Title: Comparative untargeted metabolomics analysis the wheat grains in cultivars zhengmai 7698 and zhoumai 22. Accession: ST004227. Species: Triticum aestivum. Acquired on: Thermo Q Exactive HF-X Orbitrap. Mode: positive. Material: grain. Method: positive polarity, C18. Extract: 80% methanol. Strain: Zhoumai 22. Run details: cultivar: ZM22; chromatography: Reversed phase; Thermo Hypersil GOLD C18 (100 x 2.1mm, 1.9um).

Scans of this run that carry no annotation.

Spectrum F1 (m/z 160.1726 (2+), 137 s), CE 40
m/z	Rel. Int.
58.066	34.2
59.050	9.3
59.074	30.2
60.081	100.0
160.173	3.5

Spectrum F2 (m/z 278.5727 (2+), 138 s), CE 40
m/z	Rel. Int.
55.935	30.5
57.071	14.0
71.930	16.8
72.938	38.6
84.045	57.8
89.941	17.6
90.948	40.5
129.971	22.9
130.050	44.8
130.979	11.5
132.958	23.4
147.982	39.8
149.023	88.2
165.992	46.1
187.978	18.2
205.987	100.0
216.484	14.0
231.967	21.1
245.947	15.1
251.070	11.9
259.962	27.6
264.965	16.0

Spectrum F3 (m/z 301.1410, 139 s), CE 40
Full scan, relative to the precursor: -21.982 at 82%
m/z	Rel. Int.
60.032	5.3
104.008	5.7
155.974	11.7
161.986	5.5
194.906	5.8
196.993	6.2
219.791	23.8
227.215	5.1
230.059	6.0
258.050	8.5
286.047	9.8
301.141	100.0

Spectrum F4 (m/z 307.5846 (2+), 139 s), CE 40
m/z	Rel. Int.
58.996	7.6
76.022	88.9
76.040	17.1
84.045	100.0
116.017	22.7
130.050	76.4
131.045	6.8
142.032	13.6
144.012	15.7
162.022	56.3
177.033	12.5
179.049	96.3
185.037	5.5
216.513	10.9
216.540	9.7
231.044	20.2
233.060	27.9
235.021	6.8
245.059	7.0
275.567	8.3
300.969	5.8
355.074	14.5

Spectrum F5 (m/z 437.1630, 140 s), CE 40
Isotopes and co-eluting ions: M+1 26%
m/z	Rel. Int.
71.930	4.4
97.100	3.7
149.962	5.7
161.962	9.3
196.102	4.4
300.976	22.7
301.782	4.0
437.162	100.0

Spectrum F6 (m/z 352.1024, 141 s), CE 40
m/z	Rel. Int.
51.912	18.0
162.055	51.6
190.050	100.0
215.199	92.2
215.238	34.9
215.275	23.6
263.060	28.7
300.938	22.9
300.976	33.9

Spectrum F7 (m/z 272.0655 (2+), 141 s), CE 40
m/z	Rel. Int.
57.034	17.5
73.029	29.4
85.029	21.8
97.029	24.2
98.976	26.1
131.018	19.8
146.024	16.9
156.043	17.3
158.013	20.1
158.997	23.5
161.029	20.1
170.998	22.3
176.023	41.6
182.034	42.8
191.039	100.0
200.044	35.5
201.007	17.9
203.883	17.7
219.018	20.7
220.682	31.4
263.060	30.7
272.065	94.4

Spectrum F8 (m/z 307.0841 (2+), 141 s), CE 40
m/z	Rel. Int.
76.022	71.3
76.040	15.8
84.045	100.0
116.017	19.1
130.050	82.5
131.045	5.7
142.032	12.7
144.011	10.6
162.022	48.5
177.033	14.6
179.049	70.0
185.039	6.8
215.903	7.1
221.583	5.0
231.044	17.8
233.060	19.6
235.020	9.6
243.045	5.1
245.059	5.9
275.567	8.1
298.572	5.1
355.074	16.6

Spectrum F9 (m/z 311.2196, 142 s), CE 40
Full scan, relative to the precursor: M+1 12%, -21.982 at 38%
m/z	Rel. Int.
61.927	3.5
215.881	15.1
215.907	28.6
300.964	11.3
311.219	100.0

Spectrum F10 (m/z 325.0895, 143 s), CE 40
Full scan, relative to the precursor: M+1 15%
m/z	Rel. Int.
85.029	5.9
167.086	8.2
193.952	4.7
218.106	12.7
218.133	20.4
275.736	4.8
300.961	10.7
325.090	100.0

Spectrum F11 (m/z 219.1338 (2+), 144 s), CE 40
m/z	Rel. Int.
55.935	20.1
72.081	100.0
72.938	27.4
74.061	43.6
74.953	14.6
86.097	14.9
90.948	31.2
118.943	27.1
128.963	60.3
136.954	14.4
146.974	16.2
148.075	50.9
156.959	21.1
158.975	14.3
159.976	16.1
160.077	22.8
172.954	32.0
173.130	16.9
174.969	36.8
190.965	27.2
200.948	38.9
205.014	15.4

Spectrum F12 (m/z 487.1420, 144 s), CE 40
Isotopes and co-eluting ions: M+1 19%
m/z	Rel. Int.
218.958	31.6
300.973	8.4
351.007	6.1
476.844	5.3
487.140	100.0

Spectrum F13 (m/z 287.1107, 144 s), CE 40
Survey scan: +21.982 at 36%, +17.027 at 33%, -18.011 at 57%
m/z	Rel. Int.
55.935	12.5
63.906	7.9
69.034	7.5
72.923	7.2
81.034	9.1
84.045	8.9
90.948	9.7
124.040	8.2
139.112	8.0
174.992	9.7
193.001	9.8
259.984	10.7
261.894	8.7
287.108	100.0

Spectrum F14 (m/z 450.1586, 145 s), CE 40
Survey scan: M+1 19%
m/z	Rel. Int.
137.849	5.0
216.275	53.5
300.958	15.1
450.158	100.0

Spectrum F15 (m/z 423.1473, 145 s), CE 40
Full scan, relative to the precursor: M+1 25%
m/z	Rel. Int.
56.057	4.7
60.924	4.7
192.034	6.0
259.037	5.1
277.048	5.3
300.971	9.4
423.147	100.0

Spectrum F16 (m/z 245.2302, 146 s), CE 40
m/z	Rel. Int.
55.935	4.7
113.035	100.0
133.050	4.1
183.912	8.3
201.922	3.2
227.938	4.6
245.227	6.3

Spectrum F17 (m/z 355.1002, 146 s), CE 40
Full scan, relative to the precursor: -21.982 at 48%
m/z	Rel. Int.
73.047	33.9
130.050	30.9
131.045	38.0
133.148	24.9
177.034	100.0
211.020	27.0
235.023	32.8
300.970	60.4

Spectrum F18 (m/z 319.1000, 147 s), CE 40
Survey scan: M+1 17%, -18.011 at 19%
m/z	Rel. Int.
51.941	2.8
72.938	3.9
80.056	3.5
84.081	3.6
105.934	3.5
157.047	9.1
160.134	5.6
161.960	3.3
173.961	3.3
204.976	3.6
218.868	4.4
220.193	5.3
220.218	8.3
273.094	3.9
300.953	4.6
300.990	4.0
319.100	100.0

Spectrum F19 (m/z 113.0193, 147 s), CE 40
m/z	Rel. Int.
70.030	100.0
78.966	19.2
96.008	58.4
99.004	19.8

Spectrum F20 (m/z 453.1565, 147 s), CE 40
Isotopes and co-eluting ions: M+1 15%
m/z	Rel. Int.
93.947	3.9
300.949	19.4
300.991	5.2
428.938	3.9
439.841	5.8
453.159	100.0

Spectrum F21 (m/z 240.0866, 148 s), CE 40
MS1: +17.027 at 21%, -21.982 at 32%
m/z	Rel. Int.
55.935	14.7
58.066	100.0
70.066	17.7
84.081	55.0
98.097	12.1
126.055	6.7
128.107	33.7
144.102	14.1
144.958	6.1
150.055	16.0
168.102	8.6
181.050	5.4
181.917	13.2
183.913	5.4
194.081	22.4
196.097	60.5
199.928	5.9
212.042	7.5
213.159	4.6
225.941	6.3
226.923	8.0
240.086	53.0

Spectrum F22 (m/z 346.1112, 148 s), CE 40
m/z	Rel. Int.
84.960	8.3
110.975	15.9
113.034	14.5
166.050	9.6
184.059	16.0
187.003	26.1
229.155	24.5
246.096	25.7
300.951	20.0
300.992	14.8
319.007	16.5
329.028	24.9
346.111	100.0

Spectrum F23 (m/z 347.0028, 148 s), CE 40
m/z	Rel. Int.
84.960	11.4
110.976	15.4
113.035	35.7
132.100	8.5
136.062	86.3
168.992	28.3
187.003	37.8
201.952	11.9
204.977	18.9
213.862	42.6
213.888	100.0
214.998	12.5
241.015	8.0
300.947	23.0
300.995	33.1
301.036	10.7
317.661	10.5
319.007	28.6
320.007	9.5
329.029	34.7

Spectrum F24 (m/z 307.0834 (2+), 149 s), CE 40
m/z	Rel. Int.
76.022	16.4
76.040	19.0
84.045	100.0
85.048	4.0
116.017	5.3
130.050	90.2
131.045	9.6
142.032	4.6
162.022	15.2
177.033	20.5
179.048	19.1
185.038	9.2
215.545	8.1
231.043	27.0
233.060	5.3
235.021	13.4
243.043	8.1
257.076	4.9
275.567	10.5
298.570	9.9
307.082	8.5
355.074	22.5

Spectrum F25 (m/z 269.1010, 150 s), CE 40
m/z	Rel. Int.
136.062	100.0
137.066	85.6

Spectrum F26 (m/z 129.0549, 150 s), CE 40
m/z	Rel. Int.
53.940	80.3
62.371	87.2
68.997	100.0
96.516	58.8
121.774	75.0

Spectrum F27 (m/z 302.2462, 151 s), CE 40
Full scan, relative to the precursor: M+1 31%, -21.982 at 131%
m/z	Rel. Int.
55.055	6.5
55.935	5.5
70.066	3.7
89.114	3.8
164.108	6.6
220.171	11.4
302.247	100.0

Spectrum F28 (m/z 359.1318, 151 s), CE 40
m/z	Rel. Int.
74.991	6.9
85.029	10.4
97.028	6.1
127.040	8.2
150.946	7.0
300.979	9.0
359.132	100.0

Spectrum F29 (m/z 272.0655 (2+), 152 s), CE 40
m/z	Rel. Int.
55.935	22.4
73.029	25.0
97.029	21.2
98.976	30.6
158.012	50.9
170.997	20.3
176.023	100.0
182.034	37.9
183.913	20.2
191.039	99.1
194.034	21.4
200.045	25.4
202.912	22.0
203.884	36.4
216.892	38.9
219.139	50.9
230.907	24.2
243.992	37.7
258.901	20.4
263.060	24.3
272.064	86.6
300.952	19.8

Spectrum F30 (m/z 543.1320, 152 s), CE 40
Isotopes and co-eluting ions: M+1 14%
m/z	Rel. Int.
218.092	100.0
300.959	22.0
523.839	14.2
543.137	95.6

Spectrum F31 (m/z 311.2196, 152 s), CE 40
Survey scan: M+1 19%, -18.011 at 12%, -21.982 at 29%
m/z	Rel. Int.
55.935	5.2
96.055	3.7
100.971	4.8
116.016	3.9
183.913	5.1
221.927	3.9
239.937	3.9
300.975	7.8
311.219	100.0

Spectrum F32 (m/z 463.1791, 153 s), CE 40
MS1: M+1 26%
m/z	Rel. Int.
70.006	4.8
106.059	5.1
213.947	6.7
213.983	11.9
214.019	29.5
214.060	13.2
214.096	6.1
214.134	6.3
300.970	9.2
361.789	6.3
463.177	100.0

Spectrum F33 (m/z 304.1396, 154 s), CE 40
m/z	Rel. Int.
71.050	8.1
81.033	5.9
86.097	8.6
127.039	11.1
142.087	9.4
218.868	12.8
248.050	7.1
258.131	8.8
263.945	6.9
300.972	14.3
304.139	100.0

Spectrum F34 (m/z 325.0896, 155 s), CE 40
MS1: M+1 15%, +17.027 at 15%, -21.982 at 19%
m/z	Rel. Int.
97.029	5.7
215.931	32.6
215.958	18.2
286.115	6.1
300.948	7.8
308.017	5.5
325.091	100.0

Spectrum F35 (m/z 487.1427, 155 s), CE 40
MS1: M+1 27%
m/z	Rel. Int.
50.003	6.8
213.803	11.5
213.845	54.2
213.883	20.4
300.916	7.9
300.971	15.0
487.142	100.0

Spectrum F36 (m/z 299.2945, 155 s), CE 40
m/z	Rel. Int.
52.017	15.2
55.935	22.0
57.071	33.8
69.071	16.8
70.066	30.6
71.086	15.0
81.071	19.8
84.045	44.1
85.102	16.3
97.003	12.6
130.050	21.4
140.068	20.9
166.071	21.4
182.117	16.5
183.912	24.9
203.938	22.8
216.054	43.8
216.091	32.6
229.222	15.0
257.077	32.3
299.295	100.0

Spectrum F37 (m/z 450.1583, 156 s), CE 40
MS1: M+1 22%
m/z	Rel. Int.
62.072	6.9
81.033	7.5
81.064	5.9
214.064	5.8
214.098	22.3
214.137	34.4
214.183	7.8
214.217	5.9
300.969	21.0
391.893	7.7
450.158	100.0

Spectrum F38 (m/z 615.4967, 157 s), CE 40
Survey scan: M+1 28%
m/z	Rel. Int.
132.094	18.4
300.970	60.8
438.908	21.0
615.495	100.0

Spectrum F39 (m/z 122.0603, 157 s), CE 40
m/z	Rel. Int.
55.935	100.0
59.941	33.4
72.938	88.6
80.097	36.4
93.936	46.1
95.049	70.4
105.935	44.1

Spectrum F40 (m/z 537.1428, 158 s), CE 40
m/z	Rel. Int.
215.169	100.0
231.044	9.6
281.295	11.6
282.279	43.7
299.306	9.9
300.972	20.9
402.699	8.3
537.137	38.1

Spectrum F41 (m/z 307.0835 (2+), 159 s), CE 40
m/z	Rel. Int.
76.022	15.4
76.040	18.1
84.045	100.0
85.040	4.9
130.050	83.5
131.045	10.3
162.022	12.7
177.033	22.0
179.049	18.5
185.038	8.7
211.021	4.7
214.833	20.3
231.044	27.7
235.021	11.5
243.043	9.5
257.079	7.4
269.567	4.5
275.569	9.3
298.571	9.1
307.082	7.8
355.074	24.6
409.085	5.9

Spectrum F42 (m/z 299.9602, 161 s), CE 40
m/z	Rel. Int.
55.018	32.3
55.935	42.3
57.071	64.7
70.066	83.3
81.071	32.1
84.960	25.5
95.086	35.9
124.076	36.7
140.069	41.7
142.086	34.4
167.118	37.7
183.913	83.0
193.033	37.0
200.024	39.1
201.925	39.3
203.938	45.9
213.031	32.8
216.040	100.0
216.077	41.4
218.035	32.0
246.924	29.5
281.951	44.4

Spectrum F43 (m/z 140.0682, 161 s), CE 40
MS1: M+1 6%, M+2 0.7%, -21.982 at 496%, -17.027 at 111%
m/z	Rel. Int.
62.358	100.0
125.023	71.1

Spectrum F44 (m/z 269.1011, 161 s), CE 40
m/z	Rel. Int.
110.072	4.2
136.062	100.0
137.066	80.1

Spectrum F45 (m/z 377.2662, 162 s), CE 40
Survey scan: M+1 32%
m/z	Rel. Int.
53.913	20.9
134.871	22.8
300.953	41.0
318.976	25.7
377.266	100.0

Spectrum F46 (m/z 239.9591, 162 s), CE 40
m/z	Rel. Int.
53.940	10.5
55.935	25.7
79.078	12.0
123.068	60.6
150.055	81.1
168.928	10.3
181.918	38.1
183.915	12.2
194.081	100.0
199.929	15.4
201.925	13.0
212.042	44.7
216.807	12.9
226.925	17.8
229.077	12.0

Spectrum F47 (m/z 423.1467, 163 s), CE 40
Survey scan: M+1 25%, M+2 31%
m/z	Rel. Int.
154.997	3.2
200.136	3.9
280.814	4.1
300.950	6.2
383.917	3.7
423.147	100.0

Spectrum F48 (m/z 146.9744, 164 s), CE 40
m/z	Rel. Int.
80.999	11.4
91.055	31.2
111.845	11.3
119.049	100.0

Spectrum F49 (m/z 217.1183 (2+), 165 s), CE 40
m/z	Rel. Int.
55.935	17.7
74.061	16.4
90.948	11.3
112.076	14.0
114.985	15.6
116.071	53.2
130.979	16.1
132.959	15.2
138.995	31.2
158.081	23.1
158.974	100.0
170.915	15.8
172.991	12.3
176.985	39.9
177.955	24.5
183.912	67.2
188.925	27.1
189.957	12.0
199.945	18.2
201.923	30.8
202.964	33.3
203.017	11.9

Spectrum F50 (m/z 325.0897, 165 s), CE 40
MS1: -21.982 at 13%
m/z	Rel. Int.
88.945	3.7
97.029	5.5
219.767	17.4
237.777	4.3
300.966	6.7
325.090	100.0

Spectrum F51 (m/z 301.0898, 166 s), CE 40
m/z	Rel. Int.
55.935	75.2
86.873	49.2
197.995	65.6
258.052	81.4
286.046	100.0

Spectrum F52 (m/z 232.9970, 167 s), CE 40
m/z	Rel. Int.
55.935	91.3
56.965	54.5
58.066	78.8
72.081	56.1
72.938	76.8
84.045	90.8
84.960	42.0
86.097	100.0
90.948	74.8
104.071	75.6
128.963	64.5
131.000	89.2
132.980	47.0
144.982	43.8
158.928	44.2
174.991	45.1
188.021	76.0
200.947	48.8
205.002	63.7
208.883	46.2
218.960	55.3
218.986	43.6

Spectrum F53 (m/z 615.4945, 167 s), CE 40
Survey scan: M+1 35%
m/z	Rel. Int.
87.884	20.9
134.073	21.4
241.152	19.6
300.948	28.3
300.980	27.7
374.191	29.1
552.665	24.7
615.489	100.0

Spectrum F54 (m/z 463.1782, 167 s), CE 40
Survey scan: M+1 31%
m/z	Rel. Int.
85.013	7.4
213.979	13.2
214.020	48.9
214.056	16.1
217.176	8.2
300.954	10.7
319.173	9.4
463.178	100.0

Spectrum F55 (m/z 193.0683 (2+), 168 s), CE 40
m/z	Rel. Int.
56.050	15.7
56.966	15.6
74.953	10.8
84.960	20.3
88.022	10.5
90.948	21.0
102.969	13.8
118.943	29.2
132.979	100.0
136.062	71.9
136.953	23.0
146.966	12.8
146.996	9.9
150.990	29.8
156.981	27.6
164.986	23.2
165.008	10.5
170.065	25.0
174.992	89.8
175.976	12.8
178.957	18.8
178.985	16.1

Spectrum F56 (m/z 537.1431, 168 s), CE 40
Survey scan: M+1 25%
m/z	Rel. Int.
64.944	7.2
117.056	8.9
215.160	78.8
215.186	16.8
281.296	10.7
282.280	46.5
299.304	11.1
300.970	29.2
319.013	7.6
347.094	11.3
437.929	8.2
537.142	100.0

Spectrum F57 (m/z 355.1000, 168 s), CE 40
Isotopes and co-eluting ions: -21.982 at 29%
m/z	Rel. Int.
53.977	9.7
84.960	9.9
91.058	12.8
91.106	9.3
114.986	10.7
215.118	100.0
300.975	33.8
355.102	81.9

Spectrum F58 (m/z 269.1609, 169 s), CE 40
m/z	Rel. Int.
110.071	6.5
136.062	100.0
137.066	78.8
215.135	3.6

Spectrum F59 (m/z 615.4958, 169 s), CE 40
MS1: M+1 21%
m/z	Rel. Int.
216.057	100.0
300.974	19.5
397.776	12.1
615.496	58.2

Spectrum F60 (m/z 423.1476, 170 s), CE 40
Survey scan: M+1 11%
m/z	Rel. Int.
219.971	6.7
219.998	9.4
423.147	100.0

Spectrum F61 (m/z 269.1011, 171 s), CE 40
m/z	Rel. Int.
110.072	8.0
136.062	100.0
137.066	79.5
214.936	4.3

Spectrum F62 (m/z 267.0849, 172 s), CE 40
m/z	Rel. Int.
136.062	100.0

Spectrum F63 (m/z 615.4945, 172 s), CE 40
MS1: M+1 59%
m/z	Rel. Int.
142.077	19.5
201.790	22.3
300.943	30.7
426.933	21.1
462.757	21.2
615.494	100.0
